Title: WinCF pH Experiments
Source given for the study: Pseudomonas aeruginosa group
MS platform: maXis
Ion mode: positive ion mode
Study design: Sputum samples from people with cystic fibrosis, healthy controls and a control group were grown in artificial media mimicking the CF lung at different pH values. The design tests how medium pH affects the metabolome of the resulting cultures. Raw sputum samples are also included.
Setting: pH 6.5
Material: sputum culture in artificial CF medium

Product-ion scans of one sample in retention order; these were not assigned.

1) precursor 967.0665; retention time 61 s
[163.029, 11]
[175.150, 8]
[249.062, 12]
[351.171, 10]
[367.158, 9]
[696.007, 12]
[805.497, 10]
[919.705, 9]
[921.267, 10]
[922.012, 100]
[922.139, 9]
[923.014, 49]
[924.012, 10]
[925.011, 9]

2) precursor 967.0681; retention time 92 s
[159.026, 8]
[377.189, 8]
[625.797, 10]
[646.730, 8]
[689.817, 8]
[730.754, 8]
[770.783, 11]
[790.733, 8]
[843.843, 11]
[844.779, 13]
[850.630, 10]
[922.015, 100]
[923.019, 24]
[924.010, 13]

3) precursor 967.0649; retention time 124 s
[304.113, 7]
[408.658, 11]
[560.889, 8]
[573.872, 8]
[625.374, 9]
[693.016, 8]
[698.700, 7]
[906.167, 10]
[920.591, 10]
[922.009, 100]
[923.019, 35]
[924.026, 6]
[924.074, 8]
[927.455, 7]

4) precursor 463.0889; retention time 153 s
[97.105, 20]
[100.076, 13]
[112.048, 52]
[114.053, 13]
[127.085, 17]
[136.062, 100]
[137.044, 15]
[192.077, 13]
[204.083, 12]
[216.092, 19]
[269.129, 24]
[321.207, 14]
[333.122, 14]
[364.333, 13]

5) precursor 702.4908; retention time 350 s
[89.058, 6]
[164.922, 7]
[184.064, 8]
[200.037, 7]
[288.290, 100]
[289.289, 24]
[407.963, 7]
[419.104, 7]
[437.199, 9]
[438.220, 11]
[439.202, 6]
[461.131, 7]
[549.061, 8]
[559.084, 7]

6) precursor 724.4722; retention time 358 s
[281.134, 15]
[284.870, 12]
[292.030, 11]
[300.805, 10]
[310.271, 17]
[313.179, 12]
[380.331, 11]
[385.224, 12]
[409.193, 11]
[425.833, 11]
[437.194, 100]
[438.197, 29]
[438.253, 11]
[462.837, 10]

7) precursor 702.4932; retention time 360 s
[164.918, 21]
[201.082, 10]
[236.956, 12]
[269.231, 13]
[288.290, 100]
[289.292, 36]
[291.925, 12]
[292.234, 11]
[293.173, 14]
[373.143, 13]
[413.273, 10]
[415.220, 10]
[437.194, 25]
[473.153, 11]

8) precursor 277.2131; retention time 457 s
[93.031, 9]
[108.046, 7]
[121.027, 33]
[121.045, 11]
[148.093, 8]
[149.022, 100]
[151.117, 7]
[158.087, 7]
[164.928, 6]
[171.127, 9]
[177.131, 7]
[179.147, 9]
[237.109, 7]
[243.112, 6]

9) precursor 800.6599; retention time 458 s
[184.071, 100]
[252.268, 27]
[264.269, 61]
[265.274, 25]
[590.592, 30]
[602.585, 42]
[603.586, 28]
[604.605, 24]
[605.609, 31]
[620.595, 39]
[621.600, 21]
[622.599, 24]
[662.616, 17]
[783.649, 24]

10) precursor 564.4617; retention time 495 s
[107.085, 10]
[125.001, 10]
[221.113, 17]
[266.141, 12]
[270.099, 11]
[270.280, 100]
[271.284, 18]
[321.206, 23]
[321.246, 10]
[323.059, 10]
[426.855, 11]
[483.325, 12]
[546.448, 17]
[564.460, 76]

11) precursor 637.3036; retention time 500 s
[84.045, 15]
[306.245, 18]
[307.216, 22]
[364.261, 16]
[393.086, 45]
[394.090, 18]
[405.310, 17]
[413.054, 16]
[525.175, 32]
[581.245, 100]
[582.245, 21]
[634.455, 22]
[635.449, 22]
[637.310, 41]

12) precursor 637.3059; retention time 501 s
[131.069, 15]
[181.036, 27]
[239.047, 18]
[273.218, 16]
[361.278, 18]
[392.219, 16]
[393.083, 43]
[525.181, 54]
[526.184, 24]
[581.242, 100]
[582.240, 23]
[633.442, 24]
[634.460, 45]
[634.575, 20]

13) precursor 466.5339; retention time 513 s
[96.087, 9]
[121.064, 9]
[140.064, 8]
[179.187, 9]
[183.080, 9]
[184.073, 9]
[270.285, 8]
[293.217, 8]
[331.221, 10]
[369.286, 8]
[390.320, 10]
[404.378, 9]
[406.259, 8]
[466.536, 100]

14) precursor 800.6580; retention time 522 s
[89.058, 10]
[184.072, 100]
[252.267, 19]
[253.268, 11]
[264.268, 58]
[265.271, 15]
[356.351, 9]
[590.590, 13]
[591.582, 11]
[602.587, 37]
[603.594, 22]
[620.590, 23]
[621.604, 15]
[661.604, 9]

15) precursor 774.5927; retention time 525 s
[89.057, 32]
[133.085, 100]
[177.111, 54]
[184.073, 72]
[204.086, 30]
[205.093, 22]
[219.123, 24]
[265.171, 27]
[299.295, 21]
[343.316, 31]
[613.609, 22]
[638.299, 23]
[659.315, 26]
[758.578, 29]

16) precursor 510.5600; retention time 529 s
[111.094, 17]
[118.073, 14]
[132.107, 11]
[148.124, 10]
[186.078, 12]
[240.118, 11]
[254.285, 14]
[256.292, 11]
[282.312, 15]
[283.258, 12]
[295.225, 13]
[327.221, 12]
[508.574, 25]
[510.558, 100]

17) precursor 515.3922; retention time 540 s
[81.077, 6]
[90.059, 6]
[107.085, 6]
[125.095, 6]
[131.156, 5]
[146.070, 6]
[179.108, 6]
[204.083, 6]
[248.128, 13]
[256.263, 6]
[291.233, 5]
[320.218, 6]
[456.317, 8]
[515.393, 100]

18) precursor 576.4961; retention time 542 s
[184.072, 39]
[219.172, 67]
[220.177, 14]
[225.179, 14]
[258.102, 14]
[293.166, 14]
[298.308, 100]
[299.313, 49]
[301.156, 14]
[301.218, 15]
[342.255, 14]
[351.737, 14]
[396.720, 14]
[576.499, 57]

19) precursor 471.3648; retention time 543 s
[84.085, 10]
[109.098, 9]
[123.114, 13]
[135.117, 10]
[139.116, 11]
[143.983, 10]
[163.150, 11]
[201.160, 9]
[202.038, 9]
[254.078, 9]
[423.395, 9]
[468.528, 10]
[469.343, 10]
[471.362, 100]

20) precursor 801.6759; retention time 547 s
[184.072, 100]
[185.075, 11]
[264.266, 34]
[265.272, 6]
[265.985, 6]
[266.994, 6]
[282.000, 6]
[283.996, 28]
[285.003, 7]
[602.585, 14]
[603.581, 11]
[620.600, 6]
[661.605, 10]
[783.658, 9]

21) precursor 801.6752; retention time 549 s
[184.072, 100]
[185.073, 13]
[264.270, 25]
[265.268, 7]
[265.985, 9]
[283.996, 29]
[520.508, 9]
[590.588, 9]
[602.586, 10]
[603.590, 10]
[620.597, 13]
[621.596, 8]
[661.613, 8]
[799.480, 7]

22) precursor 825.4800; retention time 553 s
[184.072, 100]
[206.052, 14]
[305.981, 47]
[306.982, 15]
[386.313, 11]
[499.349, 12]
[628.593, 17]
[630.613, 13]
[666.474, 16]
[687.619, 18]
[726.553, 14]
[822.641, 12]
[823.650, 17]
[825.489, 23]

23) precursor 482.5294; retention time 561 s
[101.070, 9]
[113.068, 9]
[184.076, 9]
[207.130, 8]
[226.251, 12]
[230.251, 9]
[231.248, 10]
[254.281, 18]
[255.288, 20]
[256.263, 16]
[258.276, 13]
[282.315, 15]
[465.520, 15]
[482.527, 100]

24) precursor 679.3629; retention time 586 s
[213.163, 15]
[215.142, 47]
[223.051, 61]
[271.207, 25]
[279.113, 26]
[335.177, 46]
[453.118, 22]
[509.181, 88]
[510.191, 35]
[565.248, 49]
[566.250, 30]
[621.310, 100]
[622.311, 40]
[643.292, 23]

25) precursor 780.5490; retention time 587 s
[98.989, 13]
[104.109, 10]
[133.098, 9]
[162.103, 9]
[184.073, 100]
[185.074, 11]
[202.159, 9]
[213.086, 9]
[215.136, 9]
[343.793, 11]
[388.339, 9]
[511.270, 10]
[721.474, 9]
[778.553, 9]

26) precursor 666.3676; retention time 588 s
[223.053, 18]
[264.265, 17]
[279.115, 15]
[335.175, 26]
[336.181, 15]
[509.188, 33]
[510.194, 17]
[522.485, 14]
[523.473, 30]
[524.499, 16]
[565.246, 15]
[566.249, 15]
[621.310, 100]
[622.317, 37]

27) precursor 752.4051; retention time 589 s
[86.096, 25]
[117.012, 14]
[130.098, 25]
[130.162, 35]
[132.100, 77]
[133.102, 33]
[184.074, 69]
[279.116, 19]
[509.186, 47]
[565.253, 25]
[566.240, 39]
[621.312, 100]
[622.319, 42]
[623.313, 23]

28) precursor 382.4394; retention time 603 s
[97.068, 14]
[97.090, 15]
[107.085, 17]
[109.100, 13]
[145.101, 14]
[147.040, 15]
[179.105, 29]
[303.295, 27]
[311.187, 15]
[322.259, 15]
[340.352, 20]
[342.368, 14]
[368.148, 17]
[382.438, 100]

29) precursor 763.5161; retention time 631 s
[79.053, 17]
[101.069, 100]
[102.073, 19]
[111.115, 18]
[184.075, 95]
[185.074, 28]
[223.179, 15]
[265.282, 22]
[313.270, 16]
[603.538, 17]
[625.514, 48]
[627.529, 18]
[707.375, 16]
[758.563, 17]

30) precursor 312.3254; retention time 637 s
[64.936, 16]
[110.057, 13]
[112.125, 13]
[113.059, 13]
[135.082, 15]
[139.111, 15]
[150.107, 15]
[172.091, 14]
[206.142, 16]
[229.130, 14]
[254.134, 13]
[294.201, 13]
[297.182, 14]
[312.327, 100]

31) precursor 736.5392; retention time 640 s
[118.085, 12]
[118.100, 13]
[164.004, 11]
[184.071, 100]
[185.075, 15]
[210.050, 11]
[230.058, 12]
[239.235, 11]
[368.332, 12]
[607.386, 14]
[663.450, 20]
[733.418, 10]
[734.498, 11]
[734.570, 16]

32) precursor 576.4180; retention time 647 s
[85.103, 15]
[109.077, 16]
[109.104, 14]
[153.125, 16]
[251.046, 17]
[307.112, 20]
[308.112, 15]
[363.169, 100]
[364.173, 21]
[365.181, 17]
[419.232, 67]
[475.302, 20]
[573.594, 16]
[574.403, 20]

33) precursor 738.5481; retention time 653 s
[86.095, 6]
[118.081, 6]
[163.151, 5]
[172.117, 5]
[184.044, 5]
[184.071, 41]
[185.079, 6]
[186.083, 5]
[460.334, 5]
[572.288, 6]
[598.595, 5]
[663.470, 7]
[736.556, 6]
[738.548, 100]

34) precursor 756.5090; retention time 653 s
[98.070, 5]
[103.121, 5]
[146.981, 8]
[184.073, 100]
[251.222, 5]
[495.263, 6]
[551.327, 20]
[552.333, 13]
[607.388, 16]
[608.394, 17]
[609.391, 7]
[618.514, 5]
[663.447, 21]
[664.458, 7]

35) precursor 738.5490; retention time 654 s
[82.070, 11]
[137.135, 8]
[184.072, 60]
[186.075, 10]
[209.201, 8]
[301.050, 7]
[391.212, 8]
[396.245, 7]
[415.024, 8]
[445.381, 7]
[473.079, 8]
[551.340, 11]
[601.534, 7]
[738.546, 100]

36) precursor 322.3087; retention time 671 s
[79.055, 12]
[88.078, 14]
[95.085, 10]
[97.050, 16]
[98.058, 15]
[108.984, 11]
[110.060, 13]
[147.115, 10]
[149.069, 10]
[223.167, 11]
[234.192, 11]
[264.193, 10]
[320.169, 10]
[322.310, 100]

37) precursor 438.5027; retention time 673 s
[85.102, 4]
[86.058, 5]
[106.064, 4]
[109.098, 11]
[123.103, 4]
[125.099, 4]
[135.117, 4]
[165.165, 4]
[179.115, 4]
[269.087, 4]
[304.276, 4]
[330.172, 4]
[422.476, 4]
[438.504, 100]

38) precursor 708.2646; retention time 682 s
[184.074, 19]
[433.122, 9]
[613.165, 5]
[651.212, 8]
[653.202, 6]
[667.236, 100]
[668.242, 60]
[669.233, 59]
[670.235, 19]
[671.217, 7]
[685.244, 8]
[686.267, 5]
[706.469, 6]
[708.263, 8]

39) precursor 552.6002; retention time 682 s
[95.083, 31]
[109.102, 31]
[226.254, 32]
[254.284, 49]
[255.290, 31]
[270.318, 28]
[282.317, 48]
[283.319, 21]
[284.294, 47]
[296.336, 27]
[534.561, 65]
[535.562, 25]
[550.591, 85]
[550.629, 100]

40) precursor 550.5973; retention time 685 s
[149.021, 16]
[240.265, 21]
[264.263, 20]
[270.314, 39]
[282.315, 59]
[283.319, 18]
[284.293, 19]
[381.445, 18]
[464.518, 18]
[520.618, 15]
[532.542, 18]
[534.563, 58]
[535.574, 34]
[550.595, 100]

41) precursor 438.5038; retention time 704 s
[83.084, 11]
[118.083, 10]
[123.114, 9]
[124.085, 15]
[132.105, 10]
[145.065, 11]
[157.077, 10]
[163.108, 11]
[190.115, 10]
[226.216, 10]
[267.271, 10]
[271.310, 10]
[307.269, 12]
[438.503, 100]

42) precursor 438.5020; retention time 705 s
[91.048, 7]
[100.907, 10]
[111.117, 9]
[124.083, 8]
[133.101, 8]
[135.087, 9]
[180.152, 9]
[222.085, 7]
[226.248, 9]
[287.213, 9]
[296.333, 10]
[337.232, 9]
[355.232, 9]
[438.502, 100]

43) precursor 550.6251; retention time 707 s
[101.070, 17]
[109.104, 22]
[180.173, 17]
[254.282, 23]
[264.268, 26]
[282.275, 40]
[282.317, 48]
[298.319, 24]
[308.343, 17]
[372.226, 18]
[492.549, 18]
[534.561, 27]
[548.616, 19]
[550.621, 100]

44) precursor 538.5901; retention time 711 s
[149.047, 35]
[167.060, 19]
[254.279, 23]
[264.269, 16]
[265.271, 19]
[281.050, 40]
[282.316, 51]
[299.061, 39]
[300.060, 18]
[311.289, 19]
[415.037, 27]
[416.042, 18]
[536.610, 41]
[538.589, 100]

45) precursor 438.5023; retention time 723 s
[81.067, 15]
[87.092, 16]
[97.064, 14]
[97.098, 14]
[137.023, 15]
[172.067, 18]
[186.227, 14]
[187.112, 14]
[205.195, 13]
[214.257, 15]
[217.197, 13]
[312.335, 13]
[375.312, 15]
[438.503, 100]

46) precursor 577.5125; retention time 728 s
[95.084, 23]
[97.062, 14]
[98.077, 14]
[100.074, 15]
[109.104, 16]
[123.135, 14]
[126.922, 14]
[132.099, 25]
[263.189, 14]
[282.313, 29]
[309.328, 14]
[463.312, 25]
[531.430, 15]
[575.428, 100]

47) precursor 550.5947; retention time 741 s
[123.122, 15]
[124.085, 14]
[252.277, 16]
[254.284, 24]
[270.284, 20]
[270.313, 24]
[282.317, 36]
[284.294, 20]
[296.323, 16]
[298.266, 18]
[298.313, 18]
[459.324, 15]
[465.525, 16]
[550.594, 100]

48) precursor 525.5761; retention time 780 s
[101.071, 17]
[198.224, 12]
[253.275, 10]
[265.270, 22]
[271.286, 8]
[282.314, 13]
[283.261, 10]
[325.372, 9]
[427.969, 10]
[506.536, 31]
[507.537, 8]
[522.597, 96]
[523.599, 100]
[525.584, 13]

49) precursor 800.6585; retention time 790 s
[97.100, 15]
[184.073, 100]
[185.075, 13]
[264.267, 56]
[265.268, 19]
[356.357, 19]
[590.583, 19]
[591.586, 15]
[602.591, 33]
[603.589, 29]
[604.594, 15]
[620.599, 31]
[782.651, 17]
[783.660, 13]

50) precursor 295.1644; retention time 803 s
[89.940, 13]
[113.968, 17]
[115.960, 25]
[116.975, 14]
[117.957, 12]
[139.006, 12]
[139.104, 15]
[174.055, 13]
[189.127, 14]
[201.829, 13]
[207.958, 12]
[213.111, 100]
[214.113, 22]
[254.142, 18]
